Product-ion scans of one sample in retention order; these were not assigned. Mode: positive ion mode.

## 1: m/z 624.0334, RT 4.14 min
393.9699:4
413.9786:4
415.9718:3
455.9878:4
475.9916:4
477.9890:6
540.0058:16
541.0084:2
558.0145:6
622.0285:100
624.0318:4

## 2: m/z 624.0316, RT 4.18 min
331.9534:3
351.9602:2
393.9709:4
413.9761:2
415.9754:3
455.9879:3
475.9961:3
477.9886:5
540.0041:17
558.0169:6
622.0291:100
624.0328:3

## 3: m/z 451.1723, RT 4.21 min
105.0703:17
129.0538:9
129.1013:10
133.0652:22
134.0679:27
135.0710:8
139.0038:9
141.0255:8
142.9987:8
149.0975:11
196.8949:8
210.0638:11
231.1058:10
234.9638:9
236.0711:8
249.1541:8
263.0603:8
281.0604:8
295.1986:8
305.1320:9
311.0737:9
315.2006:9
317.0965:10
321.8263:10
331.2153:10
341.1586:9
404.0252:9
451.1689:100

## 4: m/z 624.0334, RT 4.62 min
393.9722:4
413.9767:3
415.9741:2
455.9875:3
475.9946:3
477.9893:6
540.0055:13
541.0075:2
558.0166:5
622.0292:100
624.0312:3

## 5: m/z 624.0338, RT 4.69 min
331.9537:2
351.9608:2
393.9697:4
413.9772:3
415.9720:2
455.9854:4
475.9944:3
477.9878:6
540.0061:14
541.0078:2
558.0143:5
622.0291:100
624.0324:3

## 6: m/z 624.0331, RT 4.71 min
351.9613:2
393.9691:4
413.9759:2
415.9736:2
455.9888:4
475.9932:4
477.9880:8
540.0053:18
558.0168:5
622.0294:100
624.0316:3

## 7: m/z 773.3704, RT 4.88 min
175.0148:10
231.0763:6
275.0665:5
331.1286:100
332.1319:16
387.1910:72
388.1935:17
389.1981:3

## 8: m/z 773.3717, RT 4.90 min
119.0877:7
175.0147:25
184.0694:15
231.0754:13
232.9740:9
233.0440:7
244.8043:7
275.0654:14
288.1344:6
310.0001:6
331.1285:95
332.1320:35
333.1321:13
387.1909:100
388.1947:26
389.2031:7
391.2543:6
409.1669:10
422.5167:7
437.1922:14
438.1909:7
461.1726:7
490.4183:7
491.9778:7
599.2690:8
630.5596:8
709.3686:8
737.4148:8

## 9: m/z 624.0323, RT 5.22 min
331.9538:4
393.9702:5
413.9780:3
415.9715:2
455.9885:4
475.9946:5
477.9904:6
540.0061:14
541.0040:3
558.0152:4
622.0289:100
624.0324:3

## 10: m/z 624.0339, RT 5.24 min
331.9545:3
393.9694:5
415.9718:3
455.9892:4
475.9932:5
477.9898:7
540.0051:16
541.0064:2
558.0150:7
622.0292:100
624.0345:3

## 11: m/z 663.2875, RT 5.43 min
98.9864:9
119.0850:9
155.0108:21
163.1442:10
167.0866:12
197.1295:10
199.1580:8
211.0405:14
229.0475:9
234.9795:21
243.1294:9
253.1359:8
258.1223:8
291.0011:14
293.2134:8
307.1006:11
309.0116:12
325.0618:9
337.2729:100
338.2784:18
339.2825:12
343.0251:10
396.1336:10
466.1707:9
494.2499:12
539.1283:17
556.5607:11
558.0074:12

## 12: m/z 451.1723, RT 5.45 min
113.9769:9
137.1343:10
152.9793:9
159.0119:9
163.0147:10
165.0871:12
201.0308:8
229.1443:8
239.1137:8
240.7733:8
241.9128:8
267.1805:8
289.8901:10
293.9757:9
295.1513:9
295.1983:12
296.9997:9
299.1170:9
311.2634:14
317.2287:8
320.8430:8
337.2147:8
350.1186:9
368.1800:8
377.2825:10
378.0280:9
431.8782:8
451.1741:100

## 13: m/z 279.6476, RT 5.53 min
98.9839:44
104.1090:25
118.9227:23
125.0008:58
135.1166:17
136.9311:23
139.0075:15
139.0321:16
162.9487:40
163.1417:17
166.0618:25
168.0541:17
169.0308:15
172.9544:16
175.0822:15
176.9625:15
180.9612:44
184.0737:100
185.0788:35
192.9157:17
198.9688:31
199.9732:29
200.9827:19
210.9725:30
223.1303:18
240.0969:17
253.1075:17
259.0460:16

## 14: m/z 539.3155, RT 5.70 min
104.1078:46
105.1108:3
125.0003:3
136.9322:3
146.9832:19
162.9494:3
163.0154:4
184.0739:14
198.9674:3
212.0526:3
240.0998:5
319.1942:9
337.2083:7
337.2748:18
338.2093:3
338.2781:4
359.2566:4
439.2268:4
455.1827:8
473.1972:14
474.2014:4
483.2496:100
484.2545:12
502.2651:4
502.3288:14
503.3328:5
509.7748:5
539.3121:6

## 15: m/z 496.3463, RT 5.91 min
104.1084:50
105.1106:4
125.0009:27
163.0159:2
166.0639:10
184.0779:100
185.0780:26
186.0790:3
258.1115:11
313.2749:22
314.2782:4
419.2554:3
478.3301:19
479.3330:4
496.3430:31

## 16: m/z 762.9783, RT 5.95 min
104.1069:66
105.1098:4
125.0001:2
184.0741:100
185.0772:7
198.0912:4
313.2722:5
359.1803:3
459.2486:12
460.2476:6
478.3282:12
479.3272:4
485.7765:5
486.2794:3
496.3405:6
497.3369:2
510.3571:4
515.3124:19
515.8155:9
516.3125:3
518.3238:13
519.3199:2
555.1814:2
760.5787:7
762.9772:5

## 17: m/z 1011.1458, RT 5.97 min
104.1065:49
105.1086:6
126.0925:4
146.9809:4
159.8401:4
184.0744:8
272.0631:3
296.1198:3
339.2909:3
459.2482:49
460.2487:16
478.3353:4
486.2789:4
494.3779:3
496.3414:11
497.3437:6
510.3568:8
511.3622:4
515.8184:5
518.3196:100
519.3218:27
520.3278:4
542.2708:3
762.9806:4
763.4867:4
849.4750:3
927.5039:3
1011.1430:3

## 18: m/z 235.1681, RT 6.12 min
107.0482:4
123.0430:11
135.0782:4
163.0723:12
177.0898:2
179.1045:100
180.1079:19
219.1342:9
235.1667:100

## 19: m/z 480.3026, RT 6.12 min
104.1054:7
109.0992:2
124.9985:3
135.1147:3
155.0092:6
184.0710:9
265.2500:3
308.2905:16
309.2948:3
339.2853:100
340.2885:22
341.2910:4

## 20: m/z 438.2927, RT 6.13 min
155.0086:7
266.2818:100
267.2844:17
284.2917:24
285.2943:4
364.2562:6
420.2809:6
438.2915:9

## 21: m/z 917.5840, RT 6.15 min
142.0244:2
155.0088:4
198.0502:3
216.0615:6
265.2484:3
266.2809:20
267.2842:3
284.2906:9
285.2936:2
308.2900:8
339.2856:100
340.2880:23
341.2916:3
364.2563:3
419.2495:8
420.2815:10
438.2916:65
439.2949:16
440.2953:2
462.2910:26
463.2940:8
480.3020:96
481.3047:19
482.3060:4

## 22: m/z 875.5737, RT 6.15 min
142.0247:3
155.0083:5
266.2811:31
267.2859:7
284.2914:18
285.2956:3
364.2559:6
395.2483:4
420.2804:16
421.2838:5
438.2915:100
439.2949:22
440.3004:4

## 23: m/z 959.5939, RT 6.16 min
104.1061:5
142.0247:2
184.0709:7
216.0603:6
265.2497:3
308.2893:8
339.2848:93
340.2874:19
341.2901:4
419.2502:6
420.2517:3
438.2920:3
462.2911:24
463.2935:7
480.3015:100
481.3043:24
482.3081:4
504.3310:2
522.3472:38
523.3510:10

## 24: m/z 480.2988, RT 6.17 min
95.0823:2
98.9816:3
109.0986:2
121.0983:3
135.1139:2
155.0061:5
216.0581:2
265.2448:4
308.2876:17
309.2902:4
339.2823:100
340.2846:19
341.2878:3

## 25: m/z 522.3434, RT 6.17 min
104.1048:18
124.9969:6
184.0703:100
185.0727:5
258.1038:3
339.2809:4
504.3321:4
522.3420:16

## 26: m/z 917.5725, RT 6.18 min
142.0232:5
155.0060:13
184.0701:4
216.0579:11
265.2459:5
266.2773:30
267.2800:5
284.2885:14
308.2881:7
309.2911:6
339.2805:100
340.2832:18
364.2476:7
419.2435:11
420.2745:10
421.2757:3
438.2865:49
439.2904:14
462.2833:31
463.2864:8
480.2960:55
481.3003:20
482.2939:4
482.3906:3
485.2538:5
522.3443:5
523.3395:3
544.3218:9

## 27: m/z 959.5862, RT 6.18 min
104.1036:11
184.0689:28
308.2869:2
339.2805:20
340.2846:4
462.2856:4
480.2946:16
481.3009:3
504.3297:5
505.3345:3
522.3417:100
523.3441:27
524.3453:8
544.3242:2

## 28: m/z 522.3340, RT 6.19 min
104.1027:35
124.9944:13
166.0553:4
184.0672:100
185.0684:10
258.0983:5
339.2733:7
504.3195:7
505.3222:2
522.3312:26

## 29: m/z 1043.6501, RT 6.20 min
104.1018:12
184.0653:24
504.3189:5
522.3304:100
523.3329:28
524.3345:4
1043.6493:11

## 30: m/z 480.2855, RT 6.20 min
95.0797:2
98.9792:7
104.1020:42
105.1056:2
109.0939:4
121.0951:6
124.9940:49
125.1276:3
135.1084:7
142.0175:3
155.0040:9
165.1529:2
166.0543:17
167.0542:7
173.0122:4
181.0177:39
184.0648:98
185.0663:5
198.0419:4
240.0880:36
241.0888:3
265.2366:4
297.2622:2
308.2794:15
309.2856:5
339.2731:100
340.2754:17
341.2786:4

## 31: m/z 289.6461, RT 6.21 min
102.0858:19
104.1020:62
118.9157:26
124.9946:40
142.9919:31
154.9339:21
162.9420:25
170.9069:34
184.0643:100
185.0677:22
192.9469:20
196.9229:44
199.9275:41
201.9219:23
210.9561:20
213.9321:24
214.9319:61
223.9887:21
237.9811:63
239.9804:20
240.0922:19
252.9414:44
255.9963:25
256.0055:43
258.0059:27
258.9967:26
260.9957:29
284.0037:24

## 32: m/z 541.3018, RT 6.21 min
104.1016:46
105.1046:3
146.9746:17
184.0656:8
198.9574:2
240.0887:4
334.9464:2
339.2045:2
339.2720:19
340.2766:3
441.2146:4
445.1798:2
457.1795:2
475.1874:6
485.2393:100
486.2415:11
501.2025:2
504.2503:3
504.3188:12
505.3223:3
511.7651:3
541.3033:4

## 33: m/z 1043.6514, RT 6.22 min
104.1022:12
184.0658:26
504.3187:4
522.3309:100
523.3334:25
524.3355:4
1043.6495:9

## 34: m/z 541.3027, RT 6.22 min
104.1021:40
105.1047:2
124.9924:2
146.9748:20
162.9388:2
180.9489:2
184.0652:8
240.0881:4
321.1947:2
339.2016:5
339.2726:22
340.2769:4
361.2552:2
441.2158:3
445.2458:2
457.1767:2
475.1852:7
485.2392:100
486.2425:10
504.2491:3
504.3203:14
505.3206:4
511.7666:3
541.3028:3

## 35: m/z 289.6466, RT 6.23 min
93.0630:20
104.1004:29
124.9943:40
134.9875:17
136.9262:17
172.9052:18
181.0179:19
184.0640:100
185.0677:21
196.9201:41
198.9248:18
199.9301:25
201.9243:19
204.9341:18
214.9315:25
223.9847:22
231.9154:16
237.9811:21
238.9871:18
240.0907:48
252.9417:44
254.9473:18
255.9950:58
257.9986:16
268.9939:17
272.9754:26
273.9970:19
274.9662:19

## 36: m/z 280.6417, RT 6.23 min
104.1016:50
107.0792:10
112.9858:61
113.9933:7
118.9148:50
124.9942:45
130.9940:14
135.9164:10
136.9247:100
139.0237:18
149.0213:9
154.9354:23
162.9395:74
163.9409:9
164.9436:7
166.0547:20
172.9463:10
180.9498:39
181.9538:10
184.0658:78
190.9524:13
192.9488:27
198.9566:10
210.9590:21
216.9680:9
228.9661:9
240.0198:13
240.0883:9

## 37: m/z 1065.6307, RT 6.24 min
104.1017:39
105.1041:4
184.0650:3
339.2718:2
340.2773:2
485.2387:36
486.2441:11
522.3283:8
523.3277:3
536.3432:5
541.3034:4
542.2990:2
544.3097:100
545.3118:29
546.3171:6
1063.1288:3
1065.6271:11

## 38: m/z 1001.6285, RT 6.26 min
104.1037:9
184.0681:25
480.2970:2
480.3306:3
504.3337:6
510.3495:3
522.3407:100
523.3436:31
524.2510:4
524.3463:8
544.3254:3

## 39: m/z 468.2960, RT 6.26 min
98.9822:18
110.1195:11
134.9791:11
135.1154:10
151.1078:12
151.1469:10
173.0453:12
180.8475:10
182.9906:13
197.1104:10
207.2018:10
209.9836:10
210.1075:10
219.1312:10
221.0271:12
238.0974:12
296.2831:51
301.9590:13
325.0748:11
325.7276:11
327.2827:100
328.2868:35
329.3010:10
339.2128:17
340.9760:14
355.1935:15
373.4218:10
461.2320:14

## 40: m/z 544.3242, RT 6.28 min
104.1046:46
109.0983:6
146.9771:18
161.1360:6
163.0140:11
181.0273:7
184.0686:41
221.9392:6
251.1134:6
251.1418:6
296.9451:7
329.9501:7
330.0151:8
339.2809:14
340.2884:8
379.1876:6
418.8083:6
432.9019:6
441.2286:8
472.3087:7
475.2019:8
485.2517:100
486.2585:26
487.2538:8
504.2761:6
505.2610:6
522.3340:7
544.3264:20

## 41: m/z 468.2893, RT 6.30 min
98.9807:3
109.0978:3
155.0040:8
173.0154:3
253.2422:4
296.2821:20
297.2856:4
327.2761:100
328.2789:22

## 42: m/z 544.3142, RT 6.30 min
95.0811:6
104.1025:46
110.0989:4
125.0916:2
136.1132:3
143.1354:2
146.9760:34
155.1416:3
176.9865:3
184.0665:7
220.0261:2
259.9894:2
261.1926:2
281.1454:3
286.7628:2
290.1522:3
339.2758:21
340.2767:9
358.1422:3
441.2187:4
457.1748:2
463.1821:2
475.1841:2
485.2426:100
486.2471:21
487.2517:3
504.3199:3
544.3115:18

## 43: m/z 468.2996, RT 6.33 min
95.0841:2
98.9825:5
111.1139:2
142.0211:2
155.0066:5
173.0178:4
253.2471:3
296.2891:18
297.2920:4
327.2836:100
328.2858:24
329.2898:5

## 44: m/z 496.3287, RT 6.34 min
86.0294:5
98.9780:5
104.1052:30
104.1249:4
105.8650:4
124.9990:10
125.9990:4
156.9634:6
160.9346:4
161.0909:4
163.0318:4
184.0701:100
185.0736:11
186.0065:5
194.8964:4
219.8717:4
222.9803:4
258.1148:7
292.2480:4
313.2669:6
314.2676:5
321.2094:5
328.6920:4
451.1983:4
457.2137:4
475.9932:4
493.3057:7
496.3283:12

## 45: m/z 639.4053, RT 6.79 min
104.1075:2
125.1300:1
140.1180:1
184.0717:6
185.0799:1
187.0904:1
210.9661:1
274.1323:1
291.2267:2
337.2726:1
365.1266:1
365.1383:1
429.1719:1
430.9651:1
459.2165:1
477.2274:1
478.3138:1
479.2426:1
525.3787:1
525.4113:1
577.5178:1
601.3077:1
609.4066:1
613.2226:1
636.4327:1
636.6584:1
637.8777:1
639.4059:100

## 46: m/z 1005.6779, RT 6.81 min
104.1062:12
184.0728:22
506.3547:4
524.3671:100
525.3700:29
526.3734:6

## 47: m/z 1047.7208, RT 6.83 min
104.1058:16
184.0726:28
506.3537:7
524.3666:100
525.3679:38
526.3698:5
1047.7202:21

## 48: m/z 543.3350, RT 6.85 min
104.1053:59
105.1072:2
121.0620:2
146.9799:23
162.9450:5
163.0118:2
180.9566:3
184.0707:8
192.9531:2
198.9641:3
240.0950:3
247.2020:3
254.9879:2
291.2253:3
341.2993:29
342.3001:6
363.2821:2
443.2438:4
477.2195:4
487.2710:100
488.2739:13
506.2838:2
506.3504:7
507.3525:3
513.8005:3
543.3318:4

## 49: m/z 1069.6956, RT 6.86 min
104.1052:37
146.9806:2
184.0707:3
487.2705:31
488.2757:9
489.2787:2
506.3495:2
524.3629:7
538.3798:3
543.3361:2
544.3420:3
546.3426:100
547.3470:27
548.3500:6
805.0110:4
1067.2000:2
1069.6923:11

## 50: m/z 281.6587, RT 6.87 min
104.1081:3
112.9896:8
118.9178:7
121.0256:7
122.0290:3
124.9977:3
135.9224:3
136.9275:2
149.0211:100
150.0239:46
151.0265:8
154.9401:5
162.9429:7
166.0633:2
176.9805:2
180.9537:6
182.1102:2
184.0720:14
185.0738:2
198.9656:4
210.9646:3

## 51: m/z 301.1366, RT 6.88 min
104.1054:100
112.9891:36
118.9183:48
130.9984:14
135.0816:16
135.1141:25
136.9320:64
139.0282:15
148.0311:15
154.9391:35
162.9430:47
167.0614:14
174.9788:15
184.0708:95
185.0691:16
192.9521:35
198.9597:16
210.9639:44
216.9743:14
228.9729:27
240.0292:19
240.0957:20
241.0987:16
271.0752:21
273.1573:14
276.7665:15
281.1820:17
301.1339:30

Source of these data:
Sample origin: Homo sapiens
MS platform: maXis
Study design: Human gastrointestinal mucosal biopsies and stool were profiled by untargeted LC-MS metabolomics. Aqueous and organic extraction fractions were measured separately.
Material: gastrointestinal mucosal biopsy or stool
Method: organic extract, maXis
Study: Human dataset
